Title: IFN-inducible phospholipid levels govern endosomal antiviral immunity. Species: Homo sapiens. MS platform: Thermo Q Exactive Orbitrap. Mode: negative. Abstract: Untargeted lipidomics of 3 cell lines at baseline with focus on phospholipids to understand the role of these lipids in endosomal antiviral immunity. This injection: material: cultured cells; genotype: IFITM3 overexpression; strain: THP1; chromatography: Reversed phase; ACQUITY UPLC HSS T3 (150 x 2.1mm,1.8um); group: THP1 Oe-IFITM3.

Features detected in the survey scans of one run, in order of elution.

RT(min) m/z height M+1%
6.90 421.9328 4.3e3 -
6.91 476.2804 2.0e4 29
6.92 429.2876 2.2e4 -
6.92 370.9522 6.4e3 -
6.92 160.9791 4.6e3 -
6.92 209.1550 4.4e3 -
6.93 425.2599 6.1e4 24
6.93 807.5157 1.9e4 51
6.93 223.0204 5.4e3 -
6.93 1165.9929 4.8e3 -
6.93 1380.9972 4.5e3 -
6.94 793.4995 1.8e4 42
6.94 223.0829 4.2e3 -
6.96 323.2606 9.7e3 -
6.96 571.3514 9.4e3 -
6.96 585.3674 8.5e3 -
6.96 153.0665 4.7e3 -
6.96 208.8491 4.2e3 -
6.97 313.2400 1.7e4 26
6.97 158.9777 5.4e3 -
6.97 540.3328 5.3e3 -
6.97 178.9657 4.4e3 -
6.97 504.3115 1.9e4 -
6.97 311.1366 5.2e3 -
6.97 178.9718 4.4e3 -
6.98 1280.0029 1.5e4 -
6.98 802.5998 4.2e3 -
6.99 165.0406 1.8e4 -
6.99 749.4732 1.4e4 48
6.99 153.0917 4.4e3 -
7.00 469.2859 3.7e4 25
7.00 763.4885 2.0e4 55
7.00 242.1850 5.0e3 -
7.00 240.2058 4.8e3 -
7.00 266.8632 4.7e3 -
7.02 236.9930 4.7e3 -
7.02 179.0825 4.6e3 -
7.02 234.9825 4.2e3 -
7.02 192.1031 4.2e3 -
7.03 211.0635 6.2e3 -
7.03 552.3331 5.1e3 -
7.03 391.0227 5.0e3 -
7.03 309.2814 4.6e3 -
7.03 158.0899 4.5e3 -
7.03 157.0506 4.1e3 -
7.04 500.2807 6.3e4 25
7.04 513.3123 1.9e4 -
7.04 465.1295 7.2e3 -
7.04 159.0663 5.2e3 -
7.04 168.1027 5.1e3 -
7.04 255.1613 4.4e3 -
7.04 228.1692 4.4e3 -
7.06 719.4623 1.7e4 42
7.06 557.3383 1.2e4 -
7.06 152.0349 5.1e3 -
7.06 506.1501 5.1e3 -
7.06 167.0711 5.0e3 -
7.06 774.5320 4.6e3 -
7.06 285.2084 4.5e3 -
7.06 526.2960 1.1e4 -
7.06 705.4462 1.1e4 53
7.07 158.0819 5.3e3 -
7.07 220.9141 4.8e3 -
7.07 241.1201 4.4e3 -
7.07 227.0418 4.3e3 -
7.08 601.3653 8.3e3 -
7.08 661.4196 5.8e3 -
7.09 628.3652 1.6e4 34
7.09 614.3489 1.5e4 35
7.09 675.4358 1.3e4 45
7.09 802.5995 5.7e3 -
7.09 243.1609 4.5e3 -
7.09 384.9680 4.3e3 -
7.11 419.3218 4.2e3 -
7.12 351.2227 3.3e4 24
7.12 363.2228 1.3e4 -
7.12 407.9171 5.2e3 -
7.12 207.1393 4.6e3 -
7.13 311.1516 5.9e3 -
7.13 432.1965 5.7e3 -
7.13 279.1647 4.4e3 -
7.13 209.8231 4.3e3 -
7.13 208.8490 4.1e3 -
7.16 321.2119 6.4e4 16
7.16 196.0253 4.5e3 -
7.17 524.3376 6.2e3 -
7.17 280.2376 4.6e3 -
7.17 181.0869 4.4e3 -
7.17 295.2655 4.4e3 -
7.18 433.2379 2.0e4 31
7.18 431.2279 7.4e3 -
7.18 159.0660 4.9e3 -
7.18 195.1391 4.8e3 -
7.19 631.4088 5.2e3 -
7.20 353.2172 3.8e4 25
7.20 255.0888 5.1e3 -
7.20 425.1112 4.3e3 -
7.21 510.3221 5.5e3 -
7.21 806.5906 4.1e3 -
7.22 251.2026 1.7e4 -
7.22 215.1293 6.2e3 -
7.22 437.1094 5.3e3 -
7.22 792.6081 4.8e3 -
7.22 249.1504 4.7e3 -
7.22 1380.9991 4.1e3 -
7.23 327.2555 9.5e3 -
7.23 236.9929 5.0e3 -
7.24 566.3490 1.3e4 -
7.24 150.0667 1.3e4 -
7.24 433.3360 4.9e3 -
7.24 221.1553 4.1e3 -
7.25 526.2961 3.7e4 29
7.25 552.3335 9.9e3 -
7.26 685.1904 1.0e4 -
7.26 874.6572 4.4e3 -
7.26 209.1550 4.2e3 -
7.27 585.3670 1.5e4 27
7.27 381.2485 5.9e3 -
7.27 213.1136 5.6e3 -
7.27 817.6185 5.6e3 -
7.27 237.9511 5.3e3 -
7.27 448.1396 5.1e3 -
7.28 457.3343 6.2e3 -
7.28 157.0508 4.3e3 -
7.29 571.3510 9.3e3 -
7.29 599.3230 7.6e3 -
7.31 255.2475 7.1e3 -
7.31 471.3346 6.9e3 -
7.32 150.0667 1.6e4 -
7.32 1379.9970 1.5e4 -
7.32 193.0870 5.0e3 -
7.32 299.1602 4.2e3 -
7.33 1397.8910 5.1e3 -
7.33 403.1293 5.1e3 -
7.33 223.0829 4.9e3 -
7.33 204.1145 4.5e3 -
7.33 183.0774 4.2e3 -
7.33 207.1393 4.1e3 -
7.33 253.1456 4.1e3 -
7.34 777.5879 4.8e3 -
7.34 187.0976 1.9e4 -
7.36 395.2489 2.9e4 22
7.36 554.3489 2.5e4 28
7.36 540.3331 2.2e4 34
7.36 599.3827 7.1e3 -
7.36 209.1186 5.8e3 -
7.36 311.2607 4.6e3 -
7.36 220.9141 4.2e3 -
7.36 266.1524 4.2e3 -
7.36 408.1924 4.2e3 -
7.37 502.2962 6.7e3 -
7.37 283.1718 5.0e3 -
7.37 155.0822 4.6e3 -
7.37 223.0289 4.1e3 -
7.39 239.2024 7.2e4 14
7.39 299.2030 6.4e4 20
7.39 489.2799 5.5e4 33
7.39 503.1505 6.0e3 -
7.39 182.8566 5.1e3 -
7.40 590.3491 1.5e4 -
7.40 664.4230 1.2e4 36
7.40 353.2017 4.4e3 -
7.40 779.6037 4.4e3 -
7.41 150.0667 1.6e4 -
7.41 604.3647 1.6e4 25
7.41 229.1815 5.6e3 -
7.41 249.0788 4.7e3 -
7.41 210.9317 4.4e3 -
7.41 464.2803 4.3e3 -
7.41 425.1828 4.2e3 -
7.42 339.2919 4.1e3 -
7.43 173.0817 1.2e4 -
7.43 214.1534 5.9e3 -
7.43 422.2695 4.9e3 -
7.43 776.5481 4.3e3 -
7.43 727.5507 4.3e3 -
7.44 678.3652 6.6e3 -
7.44 288.9488 5.2e3 -
7.44 309.2813 4.4e3 -
7.44 280.2375 4.3e3 -
7.45 255.1612 4.4e3 -
7.45 271.1927 4.3e3 -
7.46 232.9662 4.5e3 -
7.46 339.3282 4.2e3 -
7.47 305.0244 5.8e3 -
7.47 1165.9915 4.6e3 -
7.47 192.1030 4.2e3 -
7.47 262.9774 4.1e3 -
7.49 439.2753 2.0e4 25
7.49 255.0887 5.6e3 -
7.49 758.5009 4.2e3 -
7.50 243.1610 4.5e3 -
7.51 457.3670 1.2e4 -
7.51 270.9761 6.6e3 -
7.51 159.0662 5.4e3 -
7.52 443.3510 1.2e4 -
7.52 255.2228 6.0e3 -
7.52 284.9918 4.9e3 -
7.52 429.2876 4.6e3 -
7.52 242.1850 4.6e3 -
